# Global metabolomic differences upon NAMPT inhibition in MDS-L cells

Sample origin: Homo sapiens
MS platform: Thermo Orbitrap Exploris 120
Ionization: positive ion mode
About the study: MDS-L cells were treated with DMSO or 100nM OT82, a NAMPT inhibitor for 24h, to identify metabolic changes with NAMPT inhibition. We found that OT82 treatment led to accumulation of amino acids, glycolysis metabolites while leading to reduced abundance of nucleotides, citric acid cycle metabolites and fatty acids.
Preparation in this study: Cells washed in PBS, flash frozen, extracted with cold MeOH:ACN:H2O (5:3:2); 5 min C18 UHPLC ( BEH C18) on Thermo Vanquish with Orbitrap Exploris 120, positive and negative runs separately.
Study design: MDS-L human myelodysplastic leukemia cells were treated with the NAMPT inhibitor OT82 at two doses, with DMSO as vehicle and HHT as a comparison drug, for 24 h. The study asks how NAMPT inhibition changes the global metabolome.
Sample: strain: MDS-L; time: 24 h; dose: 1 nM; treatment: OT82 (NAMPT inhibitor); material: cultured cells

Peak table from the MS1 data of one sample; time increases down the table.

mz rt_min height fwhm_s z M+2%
134.045 0.89 5.9e4 2 - -
140.987 0.89 3.5e4 3 - -
119.001 0.89 3.3e4 7 - -
215.016 0.90 8.2e4 2 - -
238.952 0.91 6.9e4 15 - -
349.118 0.91 4.6e4 2 - -
155.081 0.91 3.0e4 13 - -
133.515 0.91 5.3e4 3 - -
212.053 0.91 5.2e4 7 - -
151.941 0.91 3.8e4 11 - -
260.972 0.91 3.6e4 2 - -
119.029 0.91 3.5e4 2 - -
236.957 0.92 1.7e5 15 - -
126.987 0.92 8.9e4 5 - -
327.080 0.92 6.2e4 8 - -
136.076 0.92 3.9e4 6 - -
252.944 0.92 3.6e4 18 - -
195.930 0.92 3.5e4 14 - -
234.957 0.92 3.1e5 7 - -
131.930 0.92 2.4e5 4 - -
149.940 0.92 2.1e5 4 - -
221.941 0.92 1.8e5 3 - -
203.931 0.92 1.8e5 3 - -
229.907 0.92 1.4e5 11 - -
261.491 0.92 1.3e5 15 - -
165.055 0.92 1.2e5 5 - -
127.979 0.92 1.2e5 3 - -
205.928 0.92 1.1e5 3 - -
223.938 0.92 1.0e5 3 - -
213.960 0.92 8.7e4 3 - -
133.927 0.92 8.2e4 4 - -
101.012 0.92 7.7e4 2 - -
185.965 0.92 7.7e4 3 - -
158.954 0.92 6.9e4 2 - -
213.941 0.92 6.6e4 8 - -
231.970 0.92 6.5e4 3 - -
239.952 0.92 6.1e4 2 - -
170.961 0.92 6.1e4 4 - -
241.949 0.92 5.8e4 2 - -
244.957 0.92 5.8e4 2 - -
